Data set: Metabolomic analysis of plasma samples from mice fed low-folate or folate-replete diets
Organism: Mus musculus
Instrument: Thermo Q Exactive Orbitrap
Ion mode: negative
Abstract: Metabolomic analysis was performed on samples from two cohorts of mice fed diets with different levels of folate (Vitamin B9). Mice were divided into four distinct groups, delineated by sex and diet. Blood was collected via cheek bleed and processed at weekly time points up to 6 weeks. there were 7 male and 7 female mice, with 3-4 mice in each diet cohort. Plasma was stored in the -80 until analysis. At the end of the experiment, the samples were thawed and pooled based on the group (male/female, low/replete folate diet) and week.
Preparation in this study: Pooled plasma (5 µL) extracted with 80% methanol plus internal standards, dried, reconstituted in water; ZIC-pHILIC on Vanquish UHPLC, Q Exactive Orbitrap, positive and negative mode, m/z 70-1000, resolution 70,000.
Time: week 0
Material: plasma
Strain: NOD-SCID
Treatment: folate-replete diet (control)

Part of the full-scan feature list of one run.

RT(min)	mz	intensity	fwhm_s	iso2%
0.51	474.844	7.2e4	86	-
0.51	125.900	7.2e4	5	-
0.65	192.912	4.2e4	88	-
0.82	117.929	4.4e4	81	-
0.84	106.041	4.3e4	93	-
1.28	107.934	1.2e5	96	-
1.28	212.835	1.2e5	88	-
1.30	343.064	5.1e4	86	-
1.38	292.892	7.1e4	86	-
1.44	105.936	2.1e5	96	-
1.44	214.833	1.2e5	84	-
1.47	194.869	1.8e5	81	-
1.47	196.867	1.5e5	79	-
1.47	216.831	5.0e4	79	-
1.49	79.957	5.0e4	74	-
1.51	298.083	1.2e5	8	-
1.51	907.539	6.5e4	5	-
1.51	167.837	5.6e4	6	-
1.51	479.321	4.5e4	5	-
1.52	736.525	4.2e4	5	-
1.52	493.373	4.1e4	5	-
1.54	534.303	4.1e5	8	-
1.54	909.556	3.3e5	17	-
1.54	98.398	3.1e5	13	-
1.54	881.525	2.9e5	18	-
1.54	473.284	2.7e5	10	-
1.54	98.510	1.6e5	13	-
1.54	668.285	1.5e5	9	-
1.54	871.544	1.5e5	15	46
1.54	653.305	1.3e5	8	-
1.54	901.370	1.2e5	9	-
1.54	465.341	1.1e5	7	-
1.54	506.272	1.1e5	7	-
1.54	451.327	9.3e4	6	-
1.54	98.396	8.8e4	7	-
1.54	381.204	8.5e4	7	-
1.54	278.156	7.5e4	8	-
1.54	933.540	6.5e4	7	-
1.54	789.531	5.7e4	6	-
1.54	91.030	5.5e4	77	-
1.54	105.043	5.0e4	6	-
1.54	463.290	4.6e4	5	-
1.56	626.274	4.0e5	9	-
1.56	434.310	3.6e5	9	-
1.56	328.286	2.8e5	8	-
1.56	125.900	2.7e5	21	-
1.56	134.865	2.6e5	37	-
1.56	284.297	1.8e5	6	-
1.56	367.359	1.6e5	7	-
1.56	697.296	1.1e5	6	-
1.56	326.271	1.0e5	5	-
1.56	72.703	8.5e4	5	-
1.56	579.393	7.1e4	8	-
1.56	95.283	7.0e4	6	-
1.56	529.217	6.5e4	6	-
1.56	98.508	5.1e4	9	-
1.56	865.510	4.3e4	7	-
1.58	282.281	4.7e5	8	-
1.58	738.512	3.1e5	17	-
1.58	456.275	2.5e5	8	-
1.58	365.344	2.0e5	21	-
1.58	747.522	1.6e5	9	-
1.58	890.558	1.6e5	6	-
1.58	836.549	1.4e5	10	-
1.58	432.222	1.0e5	8	-
1.58	406.279	9.6e4	6	-
1.58	162.983	9.3e4	7	-
1.58	309.223	9.0e4	6	-
1.58	366.347	8.7e4	6	-
1.58	93.732	8.6e4	6	-
1.58	516.289	7.5e4	6	-
1.60	892.577	4.8e5	14	-
1.60	429.375	2.9e5	12	-
1.60	91.065	2.4e5	7	-
1.60	740.527	2.1e5	23	-
1.60	96.287	1.9e5	20	-
1.60	298.276	1.3e5	8	-
1.60	498.931	1.3e5	8	-
1.60	782.576	1.1e5	8	-
1.60	724.505	9.3e4	6	-
1.60	407.297	8.1e4	6	-
1.60	93.956	5.9e4	6	-
1.62	339.201	5.1e5	13	-
1.62	756.561	4.4e5	23	-
1.62	816.545	4.0e5	17	-
1.62	764.528	3.3e5	14	-
1.62	356.268	3.0e5	11	-
1.62	327.291	2.8e5	13	-
1.62	361.203	2.7e5	15	-
1.62	337.312	2.6e5	14	-
1.62	327.253	2.2e5	6	-
1.62	748.534	2.1e5	13	-
1.62	421.228	1.6e5	7	-
1.62	745.482	1.3e5	6	-
1.64	832.576	3.1e5	23	-
1.64	347.187	2.5e5	15	-
1.64	790.544	2.3e5	18	-
1.64	788.551	1.9e5	6	-
1.64	90.952	1.8e5	9	-
1.64	721.483	1.4e5	10	-
